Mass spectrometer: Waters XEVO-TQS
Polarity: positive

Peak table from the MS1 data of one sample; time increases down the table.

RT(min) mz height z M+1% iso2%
6.42 83.987 4.0e6 - - -
6.42 84.179 3.1e6 - - -
6.42 116.501 2.0e6 - - -
6.43 110.101 2.0e6 - - -
6.45 85.011 2.1e6 - - -
6.45 218.846 2.0e6 - - -
6.52 138.199 2.4e6 - - -
6.52 110.485 1.9e6 - - -
6.53 110.165 3.6e6 - - -
6.53 82.579 2.4e6 - - -
6.55 111.381 2.2e6 - - -
6.58 179.162 2.4e6 - - -
6.58 218.717 2.0e6 - - -
6.60 122.966 1.9e6 - - -
6.62 82.643 2.2e6 - - -
6.63 124.310 2.1e6 - - -
6.65 125.398 2.3e6 - - -
6.67 58.449 2.1e6 - - -
6.68 55.632 2.1e6 - - -
6.68 109.653 1.9e6 - - -
6.70 142.615 2.1e6 - - -
6.72 85.075 2.3e6 - - -
6.73 69.842 2.6e6 - - -
6.73 117.333 2.5e6 - - -
6.73 56.593 2.3e6 - - -
6.73 70.290 2.3e6 - - -
6.75 110.101 2.5e6 - - -
6.75 154.776 2.2e6 - - -
6.77 94.676 2.2e6 - - -
6.77 142.551 1.9e6 - - -
6.78 123.926 2.9e6 - - -
6.80 279.906 2.5e6 - - -
6.80 108.629 2.5e6 - - -
6.80 83.027 2.4e6 - - -
6.80 123.606 2.2e6 - - -
6.82 148.760 2.7e6 - - -
6.83 122.198 2.1e6 - - -
6.83 122.902 2.0e6 - - -
6.85 154.648 2.1e6 - - -
6.85 279.778 1.9e6 - - -
6.87 95.764 2.5e6 - - -
6.87 184.091 1.9e6 - - -
6.88 109.973 2.8e6 - - -
6.90 279.714 2.2e6 - - -
6.92 97.876 3.2e6 - - -
6.92 109.909 2.3e6 - - -
6.92 96.276 2.0e6 - - -
6.92 69.586 2.0e6 - - -
6.93 137.623 1.9e6 - - -
6.95 148.888 2.5e6 - - -
6.95 80.914 2.2e6 - - -
6.95 108.501 1.9e6 - - -
6.97 70.098 2.6e6 - - -
6.98 153.304 2.0e6 - - -
7.00 165.081 2.1e6 - - -
7.00 69.010 1.9e6 - - -
7.02 96.532 2.0e6 - - -
7.02 143.319 1.9e6 - - -
7.03 181.275 2.9e6 - - -
7.03 164.825 2.1e6 - - -
7.05 56.273 2.4e6 - - -
7.05 112.277 2.4e6 - - -
7.07 148.824 2.4e6 - - -
7.07 280.226 2.1e6 - - -
7.07 154.584 2.0e6 - - -
7.08 124.246 2.1e6 - - -
7.08 148.568 2.0e6 - - -
7.08 110.485 2.0e6 - - -
7.08 178.714 1.9e6 - - -
7.10 95.252 2.4e6 - - -
7.10 81.042 2.0e6 - - -
7.12 138.007 2.4e6 - - -
7.12 219.038 2.3e6 - - -
7.12 123.222 2.2e6 - - -
7.12 94.676 1.9e6 - - -
7.15 80.786 2.1e6 - - -
7.17 69.138 2.2e6 - - -
7.18 154.904 2.0e6 - - -
7.25 122.710 1.9e6 - - -
7.27 165.081 2.1e6 - - -
7.27 110.485 1.9e6 - - -
7.29 123.158 1.9e6 - - -
7.29 108.693 1.9e6 - - -
7.30 123.862 2.9e6 - - -
7.30 99.284 2.4e6 - - -
7.30 110.293 2.3e6 - - -
7.32 109.653 2.0e6 - - -
7.32 121.878 2.0e6 - - -
7.34 142.999 2.0e6 - - -
7.35 94.740 2.3e6 - - -
7.35 142.743 2.2e6 - - -
7.35 55.632 2.1e6 - - -
7.35 96.532 1.9e6 - - -
7.37 112.149 3.4e6 - - -
7.37 80.978 2.4e6 - - -
7.39 129.046 2.1e6 - - -
7.40 124.054 2.8e6 - - -
7.40 139.351 2.2e6 - - -
7.40 180.442 2.1e6 - - -
7.42 181.018 4.7e6 - - -
